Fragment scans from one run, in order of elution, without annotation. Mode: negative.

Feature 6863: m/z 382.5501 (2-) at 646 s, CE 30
m_z: [78.958, 96.969, 134.046, 158.925, 211.001, 272.957, 339.078, 346.055, 357.089, 419.045]
y: [100, 7, 49, 7, 9, 7, 15, 6, 14, 11]

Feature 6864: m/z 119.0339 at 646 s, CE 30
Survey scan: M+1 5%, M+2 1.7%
m_z: [59.013, 83.999, 119.032]
y: [100, 23, 26]

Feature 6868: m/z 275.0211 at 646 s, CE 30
m_z: [115.003, 116.928, 118.926, 159.010, 275.021]
y: [18, 13, 3, 85, 100]

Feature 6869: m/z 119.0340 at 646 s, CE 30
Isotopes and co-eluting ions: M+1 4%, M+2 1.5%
m_z: [51.125, 52.761, 57.436, 70.246, 70.449, 94.029]
y: [55, 55, 55, 52, 63, 100]

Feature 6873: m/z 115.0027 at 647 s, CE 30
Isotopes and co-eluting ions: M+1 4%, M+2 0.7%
m_z: [71.013, 115.003]
y: [100, 15]

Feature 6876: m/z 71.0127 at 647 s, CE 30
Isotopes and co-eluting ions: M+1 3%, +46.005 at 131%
m_z: [53.002, 71.013]
y: [1, 100]

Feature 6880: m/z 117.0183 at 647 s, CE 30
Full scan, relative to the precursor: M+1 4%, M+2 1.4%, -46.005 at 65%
m_z: [73.028, 99.008, 99.925, 117.018]
y: [100, 10, 22, 31]

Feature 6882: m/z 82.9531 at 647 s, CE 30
m_z: [66.958, 82.953]
y: [4, 100]

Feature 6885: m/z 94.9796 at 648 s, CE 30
m_z: [76.969, 94.980]
y: [100, 32]

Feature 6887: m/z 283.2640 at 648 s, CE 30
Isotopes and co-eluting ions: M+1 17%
m_z: [282.956, 283.264]
y: [1, 100]

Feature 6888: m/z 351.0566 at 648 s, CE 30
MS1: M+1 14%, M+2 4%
m_z: [71.013, 85.028, 113.023, 115.003, 116.927, 157.013, 174.016, 175.024, 291.036, 351.057]
y: [5, 3, 6, 27, 5, 4, 4, 91, 13, 100]

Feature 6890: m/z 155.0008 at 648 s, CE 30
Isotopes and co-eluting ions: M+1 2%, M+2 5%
m_z: [59.013]
y: [100]

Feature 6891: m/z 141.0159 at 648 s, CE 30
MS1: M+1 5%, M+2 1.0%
m_z: [59.013]
y: [100]

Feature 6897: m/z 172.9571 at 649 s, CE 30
m_z: [154.946, 172.957]
y: [100, 14]

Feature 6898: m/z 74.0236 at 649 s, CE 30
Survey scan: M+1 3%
m_z: [73.982, 74.003, 74.024]
y: [1, 1, 100]

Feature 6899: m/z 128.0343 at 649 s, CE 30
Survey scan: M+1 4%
m_z: [82.029, 128.034]
y: [2, 100]

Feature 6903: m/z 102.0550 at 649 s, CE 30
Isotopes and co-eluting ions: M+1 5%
m_z: [73.028, 102.055]
y: [1, 100]

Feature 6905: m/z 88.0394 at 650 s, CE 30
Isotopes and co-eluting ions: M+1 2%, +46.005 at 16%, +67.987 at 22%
m_z: [71.013, 88.039]
y: [1, 100]

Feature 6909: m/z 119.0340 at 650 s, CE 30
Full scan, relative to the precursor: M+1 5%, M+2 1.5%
m_z: [52.983, 59.013]
y: [26, 100]

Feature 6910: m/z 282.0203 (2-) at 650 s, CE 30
m_z: [78.958, 96.969, 111.019, 158.925, 241.012, 259.023, 272.958, 280.023, 320.978, 522.042]
y: [34, 37, 90, 6, 100, 7, 5, 18, 14, 7]

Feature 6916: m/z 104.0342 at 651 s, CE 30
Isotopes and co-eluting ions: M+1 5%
m_z: [72.008, 74.024, 104.034]
y: [79, 100, 70]

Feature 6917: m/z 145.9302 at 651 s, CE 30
m_z: [102.055, 128.034]
y: [100, 74]

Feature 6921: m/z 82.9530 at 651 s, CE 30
m_z: [66.958, 82.953]
y: [4, 100]

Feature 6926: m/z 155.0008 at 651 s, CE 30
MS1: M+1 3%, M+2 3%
m_z: [59.013]
y: [100]

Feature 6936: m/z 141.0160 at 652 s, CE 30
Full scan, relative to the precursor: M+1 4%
m_z: [59.013]
y: [100]

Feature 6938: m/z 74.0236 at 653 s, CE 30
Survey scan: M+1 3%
m_z: [73.982, 74.024, 74.064]
y: [1, 100, 1]

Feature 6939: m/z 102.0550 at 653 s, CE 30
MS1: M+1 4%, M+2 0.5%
m_z: [101.988, 102.055, 102.120, 102.123]
y: [1, 100, 1, 1]

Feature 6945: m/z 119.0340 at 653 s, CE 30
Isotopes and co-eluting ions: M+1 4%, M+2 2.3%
m_z: [59.013, 65.052, 72.992]
y: [100, 20, 26]

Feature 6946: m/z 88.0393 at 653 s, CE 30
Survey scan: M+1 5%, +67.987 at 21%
m_z: [59.013, 71.013, 88.039]
y: [1, 1, 100]

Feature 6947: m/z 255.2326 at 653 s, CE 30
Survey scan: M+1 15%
m_z: [78.958, 96.969, 115.003, 138.979, 164.995, 175.024, 192.990, 236.980, 255.233]
y: [30, 7, 1, 2, 1, 18, 3, 2, 100]

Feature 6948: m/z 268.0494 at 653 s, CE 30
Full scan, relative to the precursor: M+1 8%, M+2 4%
m_z: [79.956, 124.006, 180.069, 206.049, 222.044, 224.060, 250.039, 268.050]
y: [5, 100, 9, 64, 3, 37, 76, 85]

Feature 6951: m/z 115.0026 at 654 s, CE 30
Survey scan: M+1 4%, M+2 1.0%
m_z: [71.013, 71.049, 89.013, 115.003]
y: [100, 27, 3, 15]

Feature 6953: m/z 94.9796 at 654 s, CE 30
m_z: [76.969, 94.980]
y: [100, 38]

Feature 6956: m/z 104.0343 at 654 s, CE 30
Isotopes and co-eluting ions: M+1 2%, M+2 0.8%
m_z: [72.008, 74.024, 104.034]
y: [59, 100, 52]

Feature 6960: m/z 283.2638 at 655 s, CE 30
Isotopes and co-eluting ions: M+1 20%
m_z: [78.958, 283.264]
y: [1, 100]

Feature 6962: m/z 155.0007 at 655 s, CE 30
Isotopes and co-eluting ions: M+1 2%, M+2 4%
m_z: [59.013]
y: [100]

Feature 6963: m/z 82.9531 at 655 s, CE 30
m_z: [66.958, 82.953]
y: [4, 100]

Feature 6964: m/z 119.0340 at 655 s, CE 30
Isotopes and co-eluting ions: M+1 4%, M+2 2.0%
m_z: [71.087, 79.956, 94.029, 113.899]
y: [53, 100, 79, 61]

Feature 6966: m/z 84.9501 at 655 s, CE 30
m_z: [68.955, 84.950]
y: [3, 100]

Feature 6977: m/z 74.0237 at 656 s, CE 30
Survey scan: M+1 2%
m_z: [73.982, 74.024, 74.064, 74.066]
y: [2, 100, 1, 1]

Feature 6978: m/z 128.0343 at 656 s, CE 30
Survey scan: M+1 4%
m_z: [82.029, 128.034]
y: [2, 100]

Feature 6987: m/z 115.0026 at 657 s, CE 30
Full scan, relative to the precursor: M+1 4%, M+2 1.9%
m_z: [71.013, 71.049, 89.013, 115.003]
y: [100, 5, 4, 15]

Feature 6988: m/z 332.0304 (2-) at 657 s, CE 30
m_z: [78.958, 80.964, 96.969, 124.007, 134.046, 158.925, 166.017, 220.028, 346.056, 426.022]
y: [54, 22, 16, 65, 14, 24, 100, 20, 48, 17]

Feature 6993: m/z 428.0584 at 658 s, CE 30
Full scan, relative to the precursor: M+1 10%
m_z: [78.958, 96.969, 134.046, 138.979, 192.990, 211.001, 214.972, 235.995, 346.056, 368.037]
y: [63, 19, 39, 3, 7, 21, 4, 3, 100, 12]

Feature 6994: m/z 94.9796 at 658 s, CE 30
m_z: [76.969, 94.980]
y: [100, 35]

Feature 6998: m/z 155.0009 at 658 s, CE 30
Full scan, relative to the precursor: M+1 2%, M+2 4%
m_z: [59.013]
y: [100]

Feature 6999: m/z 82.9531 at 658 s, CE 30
m_z: [66.958, 82.953]
y: [4, 100]

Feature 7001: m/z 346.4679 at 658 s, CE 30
m_z: [78.958, 96.969, 134.046, 150.979, 211.001]
y: [100, 35, 9, 5, 6]

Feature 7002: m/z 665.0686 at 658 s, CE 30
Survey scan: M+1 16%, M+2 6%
m_z: [78.958, 80.964, 96.969, 158.925, 166.017, 202.017, 220.028, 318.005, 328.045, 426.022]
y: [13, 11, 10, 9, 35, 34, 100, 25, 9, 19]

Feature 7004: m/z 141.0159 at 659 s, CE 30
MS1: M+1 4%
m_z: [59.013, 141.020]
y: [100, 4]

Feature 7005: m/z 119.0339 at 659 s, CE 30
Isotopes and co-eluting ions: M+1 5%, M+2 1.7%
m_z: [59.013, 77.928]
y: [100, 23]

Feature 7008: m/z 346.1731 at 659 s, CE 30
m_z: [78.958, 96.969, 134.046, 150.979, 211.001]
y: [100, 33, 8, 6, 5]

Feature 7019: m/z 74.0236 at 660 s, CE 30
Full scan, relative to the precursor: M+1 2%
m_z: [73.982, 74.003, 74.024, 74.064]
y: [1, 1, 100, 1]

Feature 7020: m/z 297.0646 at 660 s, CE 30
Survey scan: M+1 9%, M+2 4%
m_z: [59.013, 80.964, 153.091, 155.071, 171.102, 197.081, 215.092, 235.064, 237.044, 297.065]
y: [5, 18, 1, 1, 8, 1, 18, 4, 4, 100]

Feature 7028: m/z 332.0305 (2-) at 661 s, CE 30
m_z: [78.958, 80.964, 96.969, 124.006, 158.925, 166.017, 220.028, 346.056, 408.012, 426.022]
y: [51, 20, 13, 51, 18, 100, 18, 46, 15, 17]

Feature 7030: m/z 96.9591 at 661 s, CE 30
m_z: [76.969, 78.964, 79.956, 96.959]
y: [1, 1, 2, 100]

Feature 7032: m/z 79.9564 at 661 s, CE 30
m_z: [63.287, 65.509, 75.733, 79.956]
y: [2, 1, 1, 100]

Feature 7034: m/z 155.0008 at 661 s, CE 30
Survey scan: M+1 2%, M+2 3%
m_z: [59.013]
y: [100]

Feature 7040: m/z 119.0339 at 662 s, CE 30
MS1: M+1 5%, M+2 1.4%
m_z: [51.545, 77.964, 79.956, 85.470, 85.793, 89.795, 94.029, 97.465, 101.519, 108.629]
y: [32, 37, 100, 28, 31, 29, 38, 33, 29, 31]

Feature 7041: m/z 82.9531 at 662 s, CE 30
m_z: [66.958, 82.953]
y: [4, 100]

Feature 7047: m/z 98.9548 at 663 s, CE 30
m_z: [81.952, 98.955]
y: [2, 100]

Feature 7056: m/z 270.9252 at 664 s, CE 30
m_z: [96.959]
y: [100]

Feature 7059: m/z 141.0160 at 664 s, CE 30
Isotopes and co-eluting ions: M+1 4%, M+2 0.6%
m_z: [59.013]
y: [100]

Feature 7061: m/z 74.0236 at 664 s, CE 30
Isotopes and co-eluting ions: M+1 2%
m_z: [73.982, 74.003, 74.024]
y: [1, 1, 100]

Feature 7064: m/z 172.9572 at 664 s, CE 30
m_z: [154.946, 172.957]
y: [100, 13]

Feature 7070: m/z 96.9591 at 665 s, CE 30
m_z: [79.956, 96.959]
y: [3, 100]

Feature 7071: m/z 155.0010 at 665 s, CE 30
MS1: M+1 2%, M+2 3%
m_z: [59.013]
y: [100]

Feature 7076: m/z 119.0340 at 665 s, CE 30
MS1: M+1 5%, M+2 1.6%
m_z: [59.013]
y: [100]

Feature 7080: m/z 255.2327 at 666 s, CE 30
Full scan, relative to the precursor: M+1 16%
m_z: [82.960, 96.959, 98.955, 98.963, 127.076, 154.947, 171.065, 172.957, 236.900, 255.233]
y: [2, 21, 12, 2, 2, 1, 1, 1, 3, 100]

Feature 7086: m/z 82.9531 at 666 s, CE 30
m_z: [66.958, 82.953]
y: [4, 100]

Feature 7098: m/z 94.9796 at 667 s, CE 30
m_z: [76.969, 94.980]
y: [100, 36]

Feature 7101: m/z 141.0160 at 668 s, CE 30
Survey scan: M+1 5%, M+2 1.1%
m_z: [59.013]
y: [100]

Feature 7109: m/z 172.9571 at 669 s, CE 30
m_z: [154.947, 172.957]
y: [100, 13]

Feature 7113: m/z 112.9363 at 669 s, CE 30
m_z: [79.956, 112.936]
y: [8, 100]

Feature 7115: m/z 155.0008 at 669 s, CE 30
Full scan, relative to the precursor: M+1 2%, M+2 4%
m_z: [59.013]
y: [100]

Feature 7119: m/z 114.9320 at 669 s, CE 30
m_z: [59.013, 71.013, 79.956, 81.952, 114.932]
y: [1, 5, 4, 3, 100]

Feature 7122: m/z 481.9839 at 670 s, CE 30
m_z: [78.958, 96.968, 111.019, 323.028, 324.031, 383.997, 385.996, 427.952, 443.963, 445.963]
y: [93, 13, 18, 12, 13, 100, 9, 10, 22, 61]

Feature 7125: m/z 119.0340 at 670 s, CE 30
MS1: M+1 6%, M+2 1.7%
m_z: [59.013]
y: [100]

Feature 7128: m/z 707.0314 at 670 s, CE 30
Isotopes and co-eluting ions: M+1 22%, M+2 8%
m_z: [78.958, 96.969, 111.019, 158.925, 211.001, 323.028, 364.984, 382.995, 444.951, 671.011]
y: [97, 22, 17, 100, 8, 65, 13, 78, 9, 7]

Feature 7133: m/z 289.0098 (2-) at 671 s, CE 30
m_z: [59.013, 78.958, 85.028, 111.019, 113.023, 158.925, 240.866, 256.861, 323.028, 402.995]
y: [24, 100, 60, 53, 73, 62, 25, 21, 34, 82]

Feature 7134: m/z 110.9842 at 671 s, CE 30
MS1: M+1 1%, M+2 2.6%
m_z: [78.958, 110.984]
y: [100, 7]

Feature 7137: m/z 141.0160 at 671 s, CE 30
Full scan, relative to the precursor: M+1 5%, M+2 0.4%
m_z: [59.013, 73.885, 90.866, 96.959]
y: [100, 3, 3, 8]

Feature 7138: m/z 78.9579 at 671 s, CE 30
m_z: [78.913, 78.918, 78.958, 79.002, 79.005]
y: [1, 1, 100, 1, 1]

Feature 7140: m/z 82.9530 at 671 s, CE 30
m_z: [66.958, 82.953]
y: [4, 100]

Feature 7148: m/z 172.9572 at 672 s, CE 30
m_z: [154.947, 172.957]
y: [100, 14]

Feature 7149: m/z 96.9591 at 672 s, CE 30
m_z: [78.958, 79.956, 96.959]
y: [1, 2, 100]

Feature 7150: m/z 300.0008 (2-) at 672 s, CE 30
m_z: [78.958, 111.019, 113.023, 198.917, 276.973, 302.005, 312.950, 345.010, 381.971, 424.976]
y: [63, 100, 15, 22, 14, 11, 53, 17, 10, 10]

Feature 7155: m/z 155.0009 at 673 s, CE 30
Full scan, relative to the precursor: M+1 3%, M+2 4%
m_z: [59.013]
y: [100]

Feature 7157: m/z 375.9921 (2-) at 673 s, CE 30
m_z: [78.958, 85.028, 111.019, 113.023, 154.947, 158.925, 172.957, 305.018, 323.029, 402.995]
y: [38, 30, 20, 58, 35, 17, 31, 13, 29, 100]

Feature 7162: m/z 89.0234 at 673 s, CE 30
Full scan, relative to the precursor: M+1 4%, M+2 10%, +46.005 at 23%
m_z: [60.992, 71.013, 89.023]
y: [17, 2, 100]

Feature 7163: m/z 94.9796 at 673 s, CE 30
m_z: [76.969, 94.980]
y: [100, 38]

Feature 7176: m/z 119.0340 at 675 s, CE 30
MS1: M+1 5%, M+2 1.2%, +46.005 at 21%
m_z: [56.337, 58.095, 59.082, 62.330, 63.815, 64.063, 79.956, 94.483, 95.258]
y: [63, 55, 62, 52, 47, 54, 100, 58, 62]

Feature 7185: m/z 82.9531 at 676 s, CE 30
m_z: [66.958, 82.953]
y: [4, 100]

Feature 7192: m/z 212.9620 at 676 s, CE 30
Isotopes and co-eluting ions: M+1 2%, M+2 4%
m_z: [78.958, 212.962]
y: [100, 49]

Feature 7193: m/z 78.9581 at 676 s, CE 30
m_z: [78.918, 78.958]
y: [2, 100]

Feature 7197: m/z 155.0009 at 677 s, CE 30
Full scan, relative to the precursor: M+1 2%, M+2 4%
m_z: [59.013]
y: [100]

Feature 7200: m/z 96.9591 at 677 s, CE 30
m_z: [76.969, 78.958, 79.956, 96.959]
y: [1, 11, 2, 100]

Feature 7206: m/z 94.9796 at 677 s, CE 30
m_z: [76.969, 94.980]
y: [100, 38]

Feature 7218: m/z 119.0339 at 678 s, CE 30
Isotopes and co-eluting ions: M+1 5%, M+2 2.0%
m_z: [59.013, 60.996, 64.078, 71.050]
y: [100, 28, 27, 29]

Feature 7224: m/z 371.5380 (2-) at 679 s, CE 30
m_z: [78.958, 134.046, 158.925, 174.980, 175.957, 211.001, 272.957, 304.011, 335.065, 397.021]
y: [77, 100, 26, 15, 31, 31, 17, 26, 36, 20]

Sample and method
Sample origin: Mus musculus
MS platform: Thermo Q Exactive HF-X Orbitrap
Preparation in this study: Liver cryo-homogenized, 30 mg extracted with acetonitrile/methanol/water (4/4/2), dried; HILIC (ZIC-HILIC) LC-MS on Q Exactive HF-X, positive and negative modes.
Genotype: hepatic Pptc7 knockout
Treatment: fasting 18 h
Extract: acetonitrile/methanol/water 4/4/2
Method: HILIC negative mode
Material: Liver
Study: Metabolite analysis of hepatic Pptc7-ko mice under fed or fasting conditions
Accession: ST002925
